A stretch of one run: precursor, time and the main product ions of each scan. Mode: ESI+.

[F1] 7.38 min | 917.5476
Peak m/z, Intensity
518.2256, 0.08
520.2442, 0.08
531.2397, 0.07
549.2424, 0.06
563.2304, 0.06
591.2590, 1.00
592.2621, 0.42
593.2607, 0.08
607.2559, 0.11
608.2633, 0.15
609.2690, 0.58
610.2718, 0.23
623.2537, 0.09
639.2794, 0.07
867.5113, 0.06
883.5452, 0.06
884.5405, 0.06
899.5319, 0.14
900.5392, 0.08
901.5405, 0.08
915.1851, 0.05
917.5502, 0.30

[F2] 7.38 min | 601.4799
Peak m/z, Intensity
109.0725, 0.02
133.0408, 0.02
167.0495, 0.03
223.1186, 0.04
249.1273, 0.02
267.1100, 0.05
273.1754, 0.04
275.1854, 0.06
291.1814, 1.00
292.1851, 0.20
293.1835, 0.03
296.1484, 0.04
319.1763, 0.02
333.1961, 0.03
347.2448, 0.11
359.2172, 0.03
374.2566, 0.07
375.2635, 0.05
598.5700, 0.04
599.4300, 0.05
599.5287, 0.08
601.4807, 0.24

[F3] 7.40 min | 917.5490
Peak m/z, Intensity
518.2270, 0.06
520.2458, 0.06
531.2336, 0.07
536.2399, 0.06
549.2456, 0.06
551.2631, 0.09
552.2688, 0.07
591.2590, 1.00
592.2640, 0.36
593.2632, 0.08
607.2529, 0.14
608.2634, 0.16
609.2696, 0.56
610.2746, 0.18
623.2472, 0.09
639.2772, 0.06
640.2603, 0.06
641.2604, 0.07
885.5203, 0.06
899.5348, 0.08
900.5408, 0.08
917.5466, 0.41

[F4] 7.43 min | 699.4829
Peak m/z, Intensity
163.0342, 0.02
237.0624, 0.02
250.2045, 0.03
311.2843, 0.18
312.2888, 0.05
322.2429, 0.02
355.0576, 0.02
400.2739, 0.03
527.4082, 0.06
528.4029, 0.02
613.4436, 0.34
614.4450, 0.12
615.4518, 0.02
696.5195, 0.02
696.5934, 0.03
696.6464, 0.05
696.7347, 0.02
697.3882, 0.02
697.5347, 0.02
697.6439, 0.05
697.7444, 0.02
699.4834, 1.00

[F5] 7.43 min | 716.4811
Peak m/z, Intensity
107.0565, 0.16
109.0733, 0.19
114.0634, 0.09
121.0746, 0.32
123.0905, 0.07
128.0813, 0.14
135.0905, 0.08
142.0983, 0.08
163.0901, 0.11
163.1267, 0.15
191.1612, 0.17
194.1340, 0.07
201.1455, 0.10
219.1582, 0.76
220.1602, 0.13
250.2021, 1.00
251.2057, 0.15
286.1820, 0.09
359.2870, 0.32
377.3000, 0.09
573.2786, 0.08
633.3105, 0.08

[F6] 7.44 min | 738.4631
Peak m/z, Intensity
197.0590, 0.01
308.1659, 0.09
309.1658, 0.02
392.1929, 0.05
393.1846, 0.02
394.1809, 0.02
400.2801, 0.02
408.3419, 0.02
417.2973, 0.03
483.4035, 0.02
610.4734, 0.02
641.2526, 0.03
683.2607, 0.02
702.4854, 1.00
703.4882, 0.43
704.4841, 0.36
705.4881, 0.11
735.5113, 0.06
735.6335, 0.02
735.6782, 0.03
736.5082, 0.05
736.6156, 0.02

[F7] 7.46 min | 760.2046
Peak m/z, Intensity
73.0131, 0.05
223.0470, 0.59
224.0472, 0.11
225.0273, 0.22
266.9869, 0.06
281.0395, 0.17
284.9982, 0.25
285.9988, 0.05
297.0710, 0.17
299.0502, 0.62
300.0526, 0.24
301.0499, 0.10
355.0614, 1.00
356.0620, 0.32
357.0593, 0.20
359.0216, 0.20
360.0233, 0.07
371.0933, 0.35
372.0936, 0.15
373.0860, 0.07
429.0824, 0.16
430.0850, 0.08

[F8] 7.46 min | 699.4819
Peak m/z, Intensity
164.0857, 0.02
209.0606, 0.02
237.0616, 0.03
311.2826, 0.18
312.2854, 0.02
322.2436, 0.02
355.0623, 0.02
527.4030, 0.03
528.4164, 0.02
613.4444, 0.33
614.4467, 0.16
615.4544, 0.03
696.3901, 0.02
696.5176, 0.02
696.5953, 0.03
696.6451, 0.06
696.7349, 0.03
697.4166, 0.02
697.5800, 0.06
697.6436, 0.05
697.7493, 0.03
699.4827, 1.00

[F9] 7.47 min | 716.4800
Peak m/z, Intensity
107.0571, 0.13
109.0729, 0.15
114.0629, 0.08
121.0743, 0.30
123.0913, 0.09
128.0810, 0.13
161.1090, 0.07
163.0905, 0.07
163.1264, 0.23
191.1608, 0.20
194.1341, 0.08
201.1453, 0.12
219.1580, 0.90
220.1592, 0.10
250.2023, 1.00
251.2050, 0.17
359.2870, 0.29
360.2887, 0.07
377.2958, 0.09
633.3108, 0.12
713.5794, 0.07
714.6085, 0.07

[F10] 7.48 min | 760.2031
Peak m/z, Intensity
223.0470, 0.51
224.0492, 0.12
225.0278, 0.24
266.9859, 0.06
281.0392, 0.17
284.9973, 0.20
297.0709, 0.14
299.0510, 0.66
300.0516, 0.15
301.0501, 0.09
341.0093, 0.07
355.0613, 1.00
356.0616, 0.35
357.0594, 0.24
359.0205, 0.23
360.0204, 0.07
371.0934, 0.31
372.0941, 0.10
373.0840, 0.08
429.0849, 0.18
430.0859, 0.07
431.0831, 0.06

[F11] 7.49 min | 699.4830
Peak m/z, Intensity
221.0948, 0.07
225.0301, 0.06
239.0784, 0.06
311.2857, 1.00
312.2886, 0.19
396.3789, 0.06
400.2758, 0.11
527.3991, 0.06
613.4441, 0.19
614.4555, 0.17
662.4645, 0.08
696.4041, 0.08
696.5748, 0.08
696.6449, 0.23
696.7405, 0.14
697.3333, 0.06
697.4109, 0.07
697.4617, 0.06
697.5789, 0.50
697.6450, 0.30
697.7441, 0.07
699.4830, 0.70

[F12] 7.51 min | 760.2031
Peak m/z, Intensity
223.0474, 0.59
224.0475, 0.12
225.0279, 0.22
281.0392, 0.18
282.0399, 0.06
284.9971, 0.22
285.9993, 0.06
297.0712, 0.11
299.0508, 0.63
300.0519, 0.20
301.0478, 0.11
355.0610, 1.00
356.0617, 0.34
357.0597, 0.18
358.0589, 0.06
359.0210, 0.20
360.0196, 0.07
371.0930, 0.33
372.0941, 0.12
373.0873, 0.09
429.0830, 0.20
430.0838, 0.08

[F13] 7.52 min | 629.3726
Peak m/z, Intensity
137.0318, 0.02
165.0672, 0.02
211.0780, 0.02
223.0493, 0.03
284.9963, 0.03
285.9974, 0.02
299.0491, 0.04
300.0516, 0.02
329.1491, 0.02
355.0616, 0.06
356.0669, 0.02
357.0634, 0.02
361.2310, 0.03
362.2319, 0.02
402.3674, 0.02
475.4109, 0.03
571.5141, 0.02
626.3001, 0.02
626.4738, 0.16
626.6673, 0.02
627.4793, 0.07
629.3730, 1.00

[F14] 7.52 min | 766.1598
Peak m/z, Intensity
223.0476, 0.11
224.0479, 0.06
225.0449, 0.07
281.0366, 0.05
284.9980, 0.05
285.9994, 0.04
286.9950, 0.05
299.0503, 0.11
300.0511, 0.10
301.0485, 0.13
355.0606, 0.12
356.0633, 0.16
357.0586, 0.20
358.0607, 0.12
359.0576, 0.04
361.0142, 0.04
371.0923, 0.04
372.0934, 0.04
373.0933, 0.06
374.0888, 0.04
431.0814, 0.05
766.1588, 1.00

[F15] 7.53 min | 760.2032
Peak m/z, Intensity
223.0475, 0.61
224.0488, 0.11
225.0274, 0.22
266.9862, 0.07
281.0383, 0.18
284.9980, 0.22
285.9982, 0.06
297.0714, 0.12
299.0506, 0.72
300.0516, 0.21
301.0481, 0.10
355.0616, 1.00
356.0629, 0.35
357.0599, 0.21
359.0201, 0.18
360.0204, 0.07
371.0939, 0.34
372.0956, 0.12
373.0851, 0.08
429.0824, 0.17
430.0840, 0.08
431.0822, 0.06

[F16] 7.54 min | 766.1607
Peak m/z, Intensity
213.1069, 0.06
223.0475, 0.09
224.0485, 0.06
225.0436, 0.07
284.9971, 0.05
286.9983, 0.04
299.0501, 0.10
300.0554, 0.09
301.0476, 0.13
302.0464, 0.04
355.0628, 0.10
356.0620, 0.16
357.0586, 0.16
358.0606, 0.12
359.0569, 0.04
372.0932, 0.06
373.0905, 0.05
374.0903, 0.04
431.0814, 0.05
432.0797, 0.03
764.5322, 0.03
766.1604, 1.00

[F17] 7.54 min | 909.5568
Peak m/z, Intensity
511.2387, 0.02
536.2476, 0.02
537.2256, 0.29
538.2240, 0.04
555.2375, 0.22
556.2405, 0.07
569.2478, 0.03
571.2266, 0.03
581.2133, 0.15
582.2183, 0.05
587.2621, 0.18
588.2706, 0.05
599.2201, 0.02
613.2446, 0.21
614.2460, 0.09
615.2484, 0.02
630.2534, 0.03
631.2532, 1.00
632.2564, 0.41
633.2627, 0.09
634.2573, 0.02
909.5549, 0.79

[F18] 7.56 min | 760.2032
Peak m/z, Intensity
223.0475, 0.62
224.0493, 0.11
225.0272, 0.22
266.9858, 0.07
281.0386, 0.19
284.9977, 0.26
285.9982, 0.06
297.0719, 0.10
299.0509, 0.69
300.0514, 0.18
301.0482, 0.10
341.0076, 0.06
355.0612, 1.00
356.0618, 0.36
357.0594, 0.21
359.0194, 0.20
371.0931, 0.31
372.0954, 0.11
373.0860, 0.07
429.0839, 0.16
430.0831, 0.09
431.0806, 0.06

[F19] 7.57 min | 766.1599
Peak m/z, Intensity
223.0481, 0.15
224.0487, 0.09
225.0459, 0.09
226.0281, 0.06
227.0251, 0.04
281.0411, 0.04
284.9992, 0.04
286.9984, 0.04
299.0537, 0.09
300.0516, 0.10
301.0489, 0.14
302.0538, 0.05
355.0588, 0.11
356.0626, 0.18
357.0595, 0.21
358.0604, 0.15
371.0921, 0.05
372.0936, 0.05
373.0910, 0.07
374.0963, 0.04
551.4075, 0.06
766.1602, 1.00

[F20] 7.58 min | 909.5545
Peak m/z, Intensity
511.2382, 0.04
512.2473, 0.02
513.2257, 0.02
537.2235, 0.30
538.2316, 0.10
555.2357, 0.28
556.2355, 0.09
557.2408, 0.03
571.2341, 0.02
581.2164, 0.20
582.2184, 0.07
583.2247, 0.02
587.2605, 0.16
588.2632, 0.07
599.2283, 0.02
613.2451, 0.21
614.2488, 0.08
631.2526, 1.00
632.2569, 0.36
633.2590, 0.09
635.2157, 0.03
909.5545, 0.75

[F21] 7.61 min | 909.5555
Peak m/z, Intensity
511.2466, 0.06
537.2246, 0.29
538.2281, 0.11
539.2326, 0.02
555.2352, 0.25
556.2392, 0.07
557.2402, 0.03
571.2417, 0.02
572.2361, 0.02
581.2147, 0.17
582.2172, 0.06
587.2629, 0.15
588.2695, 0.07
589.2715, 0.01
599.2335, 0.02
613.2414, 0.20
614.2451, 0.06
629.2295, 0.01
631.2531, 1.00
632.2552, 0.46
633.2607, 0.09
909.5532, 0.84

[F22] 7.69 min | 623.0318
Peak m/z, Intensity
125.9658, 0.04
269.9250, 0.05
287.9362, 0.04
289.9329, 0.04
311.9347, 0.04
329.9498, 0.04
331.9434, 0.10
351.9510, 0.09
353.9447, 0.04
373.9546, 0.04
393.9611, 0.18
413.9708, 0.12
415.9663, 0.13
455.9848, 0.15
457.9801, 0.05
475.9886, 0.20
477.9855, 0.32
540.0042, 0.90
541.0087, 0.08
558.0143, 0.31
559.0158, 0.04
623.0312, 1.00

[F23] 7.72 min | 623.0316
Peak m/z, Intensity
267.9314, 0.05
289.9305, 0.09
290.9145, 0.05
309.9428, 0.06
311.9340, 0.05
331.9435, 0.11
333.9417, 0.04
349.9519, 0.04
351.9514, 0.07
353.9463, 0.06
393.9638, 0.22
413.9695, 0.14
415.9659, 0.15
455.9818, 0.23
457.9803, 0.08
475.9914, 0.21
477.9848, 0.38
540.0046, 1.00
541.0076, 0.11
558.0142, 0.29
620.6367, 0.04
623.0312, 0.96

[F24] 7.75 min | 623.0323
Peak m/z, Intensity
125.9663, 0.04
289.9321, 0.07
290.9156, 0.04
329.9492, 0.04
331.9450, 0.14
333.9388, 0.04
351.9526, 0.10
352.9374, 0.04
353.9467, 0.04
391.9692, 0.04
393.9638, 0.22
413.9702, 0.15
415.9664, 0.12
455.9832, 0.18
457.9758, 0.05
475.9891, 0.19
477.9857, 0.31
478.9847, 0.04
540.0038, 0.88
541.0063, 0.13
558.0140, 0.27
623.0306, 1.00

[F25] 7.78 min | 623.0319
Peak m/z, Intensity
125.9654, 0.05
269.9224, 0.04
287.9379, 0.05
289.9303, 0.06
311.9391, 0.04
331.9457, 0.15
351.9520, 0.07
353.9451, 0.04
373.9528, 0.06
393.9652, 0.18
395.9633, 0.05
413.9693, 0.14
415.9664, 0.10
455.9827, 0.22
457.9792, 0.07
475.9908, 0.23
477.9875, 0.36
478.9827, 0.04
540.0038, 1.00
541.0078, 0.11
558.0152, 0.30
623.0308, 1.00

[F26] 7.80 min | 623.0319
Peak m/z, Intensity
269.9260, 0.05
289.9323, 0.07
331.9464, 0.12
351.9523, 0.11
352.9346, 0.04
373.9556, 0.04
393.9618, 0.25
395.9610, 0.05
413.9721, 0.12
415.9669, 0.13
455.9842, 0.19
457.9821, 0.04
475.9924, 0.24
477.9839, 0.38
540.0042, 0.98
541.0051, 0.12
558.0135, 0.26
559.0186, 0.04
623.0317, 1.00

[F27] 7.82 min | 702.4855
Peak m/z, Intensity
148.0154, 0.05
167.0326, 0.06
237.0647, 0.34
238.0685, 0.08
295.1329, 0.09
299.0490, 0.07
308.1672, 0.07
355.0625, 0.15
359.0179, 0.09
360.0234, 0.06
392.1910, 0.12
400.2750, 0.05
417.2903, 0.07
429.0843, 0.16
430.0848, 0.05
699.4666, 0.05
699.5746, 0.12
699.6245, 0.07
699.7044, 0.05
700.5436, 0.05
700.6174, 0.10
702.4855, 1.00

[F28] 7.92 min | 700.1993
Peak m/z, Intensity
149.0199, 0.12
163.0387, 0.13
167.0339, 0.14
221.0695, 0.11
237.0634, 1.00
238.0641, 0.19
239.0786, 0.20
299.0477, 0.17
311.2832, 0.44
312.2868, 0.12
341.0069, 0.16
355.0602, 0.54
356.0614, 0.18
357.0602, 0.12
359.0198, 0.47
360.0197, 0.22
429.0844, 0.58
430.0815, 0.24
431.0820, 0.22
697.5858, 0.24
697.6406, 0.13
698.6615, 0.13

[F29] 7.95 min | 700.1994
Peak m/z, Intensity
163.0392, 0.10
221.0679, 0.12
237.0643, 1.00
238.0653, 0.17
239.0793, 0.35
240.0786, 0.11
284.9996, 0.12
299.0505, 0.25
311.2833, 0.30
312.2848, 0.11
341.0113, 0.10
355.0613, 0.44
356.0622, 0.22
357.0595, 0.16
359.0193, 0.69
360.0188, 0.21
429.0839, 0.68
430.0850, 0.29
431.0817, 0.21
697.5770, 0.11
697.6032, 0.14
698.5961, 0.12

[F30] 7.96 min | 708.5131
Peak m/z, Intensity
209.0568, 0.07
226.1270, 0.08
338.3309, 0.11
439.1966, 0.12
495.2629, 0.89
496.2656, 0.37
498.2964, 0.32
499.2951, 0.10
551.3262, 1.00
552.3277, 0.39
553.3357, 0.07
607.3883, 1.00
608.3965, 0.38
609.3926, 0.09
663.4539, 0.64
664.4545, 0.34
665.4640, 0.08
705.1559, 0.07
705.5438, 0.07
705.6404, 0.07
706.1599, 0.07
706.6431, 0.08

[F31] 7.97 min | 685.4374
Peak m/z, Intensity
685.4373, 1.00
685.5647, 0.01

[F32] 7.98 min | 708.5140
Peak m/z, Intensity
170.0594, 0.07
226.1285, 0.08
251.2234, 0.06
338.3342, 0.15
398.2777, 0.06
439.1971, 0.17
495.2640, 1.00
496.2659, 0.28
497.2731, 0.06
498.2934, 0.38
499.2965, 0.11
551.3290, 0.97
552.3293, 0.36
553.3308, 0.08
607.3896, 0.97
608.3943, 0.33
609.4010, 0.06
663.4538, 0.80
664.4585, 0.28
665.4579, 0.09
705.6384, 0.09
706.6492, 0.06

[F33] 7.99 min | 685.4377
Peak m/z, Intensity
685.4368, 1.00

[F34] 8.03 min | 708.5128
Peak m/z, Intensity
226.1309, 0.05
251.2223, 0.04
338.3375, 0.10
439.2013, 0.22
440.2027, 0.03
495.2638, 0.78
496.2687, 0.28
497.2721, 0.04
498.2966, 0.23
499.2937, 0.06
500.2916, 0.07
551.3279, 1.00
552.3309, 0.39
553.3359, 0.07
607.3900, 0.78
608.3939, 0.35
609.4008, 0.08
652.4661, 0.03
663.4529, 0.58
664.4586, 0.28
665.4573, 0.08
706.6344, 0.03

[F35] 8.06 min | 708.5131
Peak m/z, Intensity
226.1266, 0.09
338.3331, 0.11
339.3346, 0.05
398.2755, 0.05
400.2818, 0.05
439.2004, 0.19
495.2632, 0.85
496.2644, 0.27
497.2686, 0.07
498.2944, 0.24
499.2978, 0.09
500.2928, 0.07
551.3265, 1.00
552.3315, 0.45
553.3312, 0.09
607.3897, 0.88
608.3938, 0.35
609.4015, 0.07
663.4554, 0.67
664.4575, 0.34
665.4620, 0.12
705.6449, 0.05

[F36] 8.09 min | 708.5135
Peak m/z, Intensity
226.1287, 0.10
244.1416, 0.04
251.2215, 0.06
338.3332, 0.15
339.3373, 0.04
439.1987, 0.17
495.2625, 0.89
496.2683, 0.25
498.2946, 0.29
499.2989, 0.12
500.2944, 0.06
551.3268, 1.00
552.3313, 0.34
553.3436, 0.04
607.3919, 0.85
608.3941, 0.42
609.3928, 0.09
652.4730, 0.04
663.4569, 0.70
664.4565, 0.33
705.6380, 0.04
706.6302, 0.04

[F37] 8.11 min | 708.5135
Peak m/z, Intensity
226.1274, 0.26
244.1395, 0.09
251.2250, 0.17
338.3321, 0.45
400.2780, 0.08
439.2006, 0.16
440.2075, 0.08
495.2623, 0.76
496.2664, 0.37
498.2963, 0.80
499.2980, 0.21
500.2975, 0.22
551.3273, 1.00
552.3327, 0.22
607.3884, 0.95
608.3915, 0.45
609.3914, 0.08
663.4536, 0.56
664.4560, 0.30
665.4650, 0.12
705.6345, 0.11
706.6567, 0.10

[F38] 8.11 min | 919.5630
Peak m/z, Intensity
506.2652, 0.12
507.2725, 0.09
518.2271, 0.12
519.2678, 0.09
535.2520, 0.10
536.2479, 0.09
551.2625, 0.18
552.2706, 0.11
563.2626, 0.13
578.2881, 0.37
579.2924, 0.19
591.2619, 0.19
592.2587, 0.09
604.2743, 0.10
622.2781, 0.32
623.2806, 0.17
639.2848, 0.11
901.5548, 0.26
902.5530, 0.18
903.5637, 0.13
917.5897, 0.14
919.5612, 1.00

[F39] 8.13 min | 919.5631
Peak m/z, Intensity
477.2614, 0.13
506.2666, 0.14
507.2719, 0.09
518.2283, 0.11
535.2366, 0.08
535.2661, 0.09
536.2439, 0.16
551.2661, 0.18
552.2697, 0.08
563.2631, 0.19
564.2681, 0.12
578.2862, 0.33
579.2885, 0.16
591.2588, 0.14
592.2685, 0.10
604.2701, 0.16
622.2786, 0.29
623.2810, 0.14
901.5513, 0.24
902.5558, 0.18
903.5634, 0.08
919.5648, 1.00

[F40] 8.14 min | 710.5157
Peak m/z, Intensity
170.0607, 0.11
226.1290, 0.38
244.1410, 0.20
251.2249, 0.18
280.2876, 0.11
338.3324, 0.59
339.3376, 0.17
495.2602, 0.36
496.2779, 0.11
498.2959, 1.00
499.2975, 0.31
500.2908, 0.39
501.2889, 0.11
551.3251, 0.41
552.3288, 0.21
607.3920, 0.25
608.3965, 0.12
653.4808, 0.12
663.4550, 0.19
664.4606, 0.11
708.6389, 0.13
710.5154, 0.52

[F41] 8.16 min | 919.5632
Peak m/z, Intensity
477.2597, 0.10
491.2422, 0.08
506.2647, 0.14
518.2283, 0.11
535.2445, 0.08
536.2402, 0.12
551.2621, 0.07
563.2650, 0.18
564.2686, 0.07
578.2881, 0.36
579.2922, 0.17
591.2609, 0.09
592.2611, 0.07
604.2712, 0.14
609.2726, 0.08
622.2778, 0.28
623.2815, 0.12
651.2813, 0.12
901.5476, 0.23
902.5551, 0.23
903.5629, 0.09
919.5634, 1.00

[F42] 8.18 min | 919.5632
Peak m/z, Intensity
477.2601, 0.11
491.2397, 0.08
506.2666, 0.16
507.2689, 0.07
518.2302, 0.10
535.2358, 0.10
536.2407, 0.09
551.2616, 0.12
563.2616, 0.18
578.2894, 0.38
579.2896, 0.16
591.2610, 0.14
604.2662, 0.13
609.2703, 0.08
622.2773, 0.31
623.2809, 0.16
651.2836, 0.08
901.5521, 0.23
902.5583, 0.20
903.5637, 0.09
917.5865, 0.07
919.5640, 1.00

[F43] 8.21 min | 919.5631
Peak m/z, Intensity
477.2618, 0.12
491.2409, 0.11
506.2632, 0.18
518.2294, 0.10
519.2733, 0.07
535.2336, 0.10
535.2649, 0.09
536.2397, 0.13
551.2640, 0.09
563.2651, 0.22
564.2686, 0.08
578.2889, 0.39
579.2935, 0.18
591.2606, 0.24
592.2626, 0.09
604.2661, 0.12
622.2789, 0.34
623.2817, 0.15
901.5530, 0.24
902.5608, 0.20
903.5624, 0.08
919.5643, 1.00

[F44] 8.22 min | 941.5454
Peak m/z, Intensity
514.2230, 0.15
526.2307, 0.12
527.2527, 0.11
557.2112, 0.27
558.2214, 0.34
571.2366, 0.11
585.2416, 0.32
586.2559, 0.12
613.2421, 0.17
626.2562, 0.22
627.2548, 0.12
631.2496, 0.11
643.2510, 0.41
644.2551, 0.53
645.2689, 0.16
673.2662, 0.13
699.2866, 0.10
865.5255, 0.18
866.5401, 0.15
923.5383, 0.38
924.5331, 0.27
941.5405, 1.00

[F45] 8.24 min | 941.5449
Peak m/z, Intensity
499.2064, 0.11
514.2336, 0.15
543.1978, 0.10
557.2088, 0.13
558.2227, 0.27
559.2240, 0.14
585.2442, 0.17
586.2534, 0.15
613.2488, 0.15
626.2567, 0.14
627.2521, 0.14
643.2542, 0.38
644.2623, 0.36
645.2650, 0.18
699.2797, 0.21
700.2905, 0.09
865.5259, 0.11
897.5583, 0.10
923.5307, 0.36
924.5417, 0.19
925.5424, 0.10
941.5452, 1.00

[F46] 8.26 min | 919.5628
Peak m/z, Intensity
477.2614, 0.10
491.2420, 0.09
506.2660, 0.13
518.2305, 0.09
535.2360, 0.08
535.2637, 0.09
536.2375, 0.10
563.2631, 0.21
578.2880, 0.32
579.2914, 0.13
591.2590, 0.37
592.2628, 0.16
604.2679, 0.10
609.2700, 0.07
622.2797, 0.26
623.2827, 0.10
651.2789, 0.08
677.2964, 0.10
901.5510, 0.21
902.5565, 0.19
903.5603, 0.07
919.5620, 1.00

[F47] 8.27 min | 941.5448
Peak m/z, Intensity
499.2064, 0.15
514.2357, 0.12
557.2132, 0.15
558.2184, 0.33
559.2239, 0.12
571.2344, 0.14
585.2449, 0.22
586.2555, 0.11
613.2402, 0.19
626.2466, 0.12
627.2615, 0.13
631.2498, 0.11
643.2540, 0.32
644.2576, 0.48
645.2655, 0.18
699.2809, 0.31
865.5186, 0.10
882.5267, 0.11
923.5385, 0.38
924.5354, 0.25
925.5359, 0.16
941.5408, 1.00

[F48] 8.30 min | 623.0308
Peak m/z, Intensity
287.9357, 0.05
289.9319, 0.09
290.9146, 0.04
329.9511, 0.05
331.9457, 0.11
351.9499, 0.05
353.9479, 0.06
393.9663, 0.17
413.9696, 0.13
415.9671, 0.10
455.9830, 0.14
457.9797, 0.06
475.9901, 0.16
477.9861, 0.29
540.0032, 0.92
541.0070, 0.08
558.0146, 0.30
620.6300, 0.10
623.0323, 1.00

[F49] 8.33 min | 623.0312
Peak m/z, Intensity
287.9358, 0.05
289.9927, 0.04
290.9169, 0.06
291.9305, 0.04
311.9347, 0.04
331.9413, 0.07
349.9617, 0.04
351.9533, 0.06
393.9638, 0.12
413.9686, 0.11
415.9668, 0.14
455.9810, 0.15
475.9933, 0.18
477.9858, 0.34
478.9714, 0.05
540.0043, 0.70
541.0089, 0.10
558.0139, 0.27
619.6078, 0.04
620.4905, 0.04
620.6320, 0.11
623.0314, 1.00

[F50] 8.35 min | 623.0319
Peak m/z, Intensity
207.1218, 0.04
269.9240, 0.05
289.9341, 0.08
331.9452, 0.10
351.9494, 0.06
353.9453, 0.04
373.9534, 0.04
393.9624, 0.22
395.9603, 0.05
413.9718, 0.19
415.9658, 0.15
455.9817, 0.20
457.9782, 0.08
475.9892, 0.20
477.9874, 0.34
540.0034, 0.81
541.0066, 0.07
558.0161, 0.27
620.4358, 0.04
620.6343, 0.09
621.5280, 0.04
623.0308, 1.00

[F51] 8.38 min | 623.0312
Peak m/z, Intensity
287.9371, 0.04
289.9320, 0.06
290.9154, 0.04
311.9349, 0.04
331.9446, 0.11
351.9532, 0.08
352.9357, 0.04
353.9443, 0.06
393.9655, 0.29
413.9729, 0.14
415.9660, 0.09
455.9832, 0.14
457.9721, 0.05
475.9878, 0.20
476.9924, 0.04
477.9861, 0.31
478.9897, 0.04
540.0045, 0.87
541.0078, 0.11
558.0151, 0.28
620.6302, 0.12
623.0317, 1.00

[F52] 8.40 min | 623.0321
Peak m/z, Intensity
269.9236, 0.07
289.9313, 0.12
290.9199, 0.04
331.9414, 0.10
351.9504, 0.15
352.9404, 0.06
371.9637, 0.04
393.9641, 0.18
394.9647, 0.04
395.9599, 0.05
411.9759, 0.04
413.9711, 0.13
415.9657, 0.15
455.9796, 0.16
475.9890, 0.18
477.9843, 0.30
540.0038, 1.00
541.0066, 0.08
558.0164, 0.28
620.6328, 0.09
623.0320, 0.94

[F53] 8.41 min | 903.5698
Peak m/z, Intensity
515.2453, 0.07
520.2484, 0.10
531.2374, 0.17
559.2321, 0.13
563.2638, 0.12
575.2648, 0.07
591.2598, 1.00
592.2632, 0.49
593.2678, 0.10
606.2880, 0.08
622.2783, 0.10
623.2840, 0.49
624.2885, 0.17
826.5335, 0.08
869.5583, 0.15
870.5669, 0.12
871.5585, 0.06
885.5558, 0.41
886.5576, 0.20
887.5627, 0.07
901.5829, 0.35
903.5693, 0.73

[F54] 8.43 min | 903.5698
Peak m/z, Intensity
515.2389, 0.05
520.2446, 0.14
531.2372, 0.17
559.2344, 0.13
563.2647, 0.17
564.2708, 0.08
575.2624, 0.06
591.2592, 1.00
592.2616, 0.41
593.2664, 0.11
606.2806, 0.06
622.2772, 0.14
623.2838, 0.40
624.2949, 0.15
625.2903, 0.07
869.5573, 0.12
870.5645, 0.07
885.5534, 0.28
886.5586, 0.22
887.5639, 0.13
901.5809, 0.37
903.5674, 0.62

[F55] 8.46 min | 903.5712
Peak m/z, Intensity
520.2451, 0.10
531.2416, 0.13
532.2401, 0.06
559.2314, 0.09
563.2643, 0.16
564.2649, 0.09
591.2593, 1.00
592.2605, 0.38
593.2667, 0.10
606.2834, 0.12
622.2754, 0.13
623.2878, 0.37
624.2902, 0.16
625.2959, 0.07
649.3070, 0.07
825.5434, 0.06
869.5643, 0.17
870.5584, 0.11
885.5509, 0.19
886.5646, 0.13
901.5814, 0.36
903.5674, 0.44

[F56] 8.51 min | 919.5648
Peak m/z, Intensity
477.2572, 0.08
521.2485, 0.07
531.2405, 0.19
537.2289, 0.08
551.2646, 0.37
552.2678, 0.27
553.2704, 0.09
559.2309, 0.14
579.2596, 0.19
591.2596, 1.00
592.2629, 0.49
593.2703, 0.14
621.2737, 0.09
639.2859, 0.39
640.2862, 0.19
645.2610, 0.10
659.2889, 0.10
677.2999, 0.78
678.3017, 0.25
885.5498, 0.14
917.5860, 0.32
919.5666, 0.50

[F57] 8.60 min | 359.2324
Peak m/z, Intensity
123.0158, 0.06
359.2327, 1.00

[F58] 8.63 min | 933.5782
Peak m/z, Intensity
518.2297, 0.30
519.2309, 0.16
545.2506, 0.20
546.2578, 0.15
549.2434, 0.09
573.2453, 0.09
577.2780, 0.20
578.2836, 0.14
604.2712, 0.13
605.2780, 0.38
606.2785, 0.23
621.2632, 0.09
636.2964, 0.49
637.2985, 0.26
659.2901, 0.10
665.3024, 0.09
691.3128, 0.16
733.3658, 0.09
857.5580, 0.10
901.5486, 0.17
902.5534, 0.12
933.5782, 1.00

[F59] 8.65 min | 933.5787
Peak m/z, Intensity
518.2306, 0.35
519.2291, 0.10
520.2419, 0.07
545.2535, 0.10
549.2488, 0.16
550.2514, 0.13
577.2797, 0.25
578.2859, 0.15
579.2838, 0.07
604.2675, 0.13
605.2784, 0.56
606.2822, 0.17
623.2897, 0.09
636.2935, 0.74
637.2990, 0.25
659.2905, 0.09
691.3132, 0.24
692.3165, 0.11
857.5354, 0.09
901.5559, 0.23
902.5493, 0.16
933.5776, 1.00

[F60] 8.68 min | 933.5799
Peak m/z, Intensity
518.2297, 0.17
545.2509, 0.11
546.2607, 0.07
549.2409, 0.06
550.2532, 0.05
563.2643, 0.07
577.2819, 0.15
578.2922, 0.09
605.2761, 0.47
606.2805, 0.18
607.2911, 0.06
622.2747, 0.05
623.2831, 0.07
636.2955, 0.40
637.3036, 0.13
659.2880, 0.05
660.2883, 0.05
691.3119, 0.20
692.3271, 0.05
901.5513, 0.12
902.5638, 0.06
933.5775, 1.00

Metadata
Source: Moorena bouillonii
MS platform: impact HD
Setting: Guam
Extract: dichloromethane-methanol (2:1)
Shrimp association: shrimp
Material: cyanobacterial biomass
Latitude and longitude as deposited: 13.44 N, 144.64 E
Dataset: Moorena bouillonii extracts
Tags: Cyanobacterium, Moorena bouillonii
Accession: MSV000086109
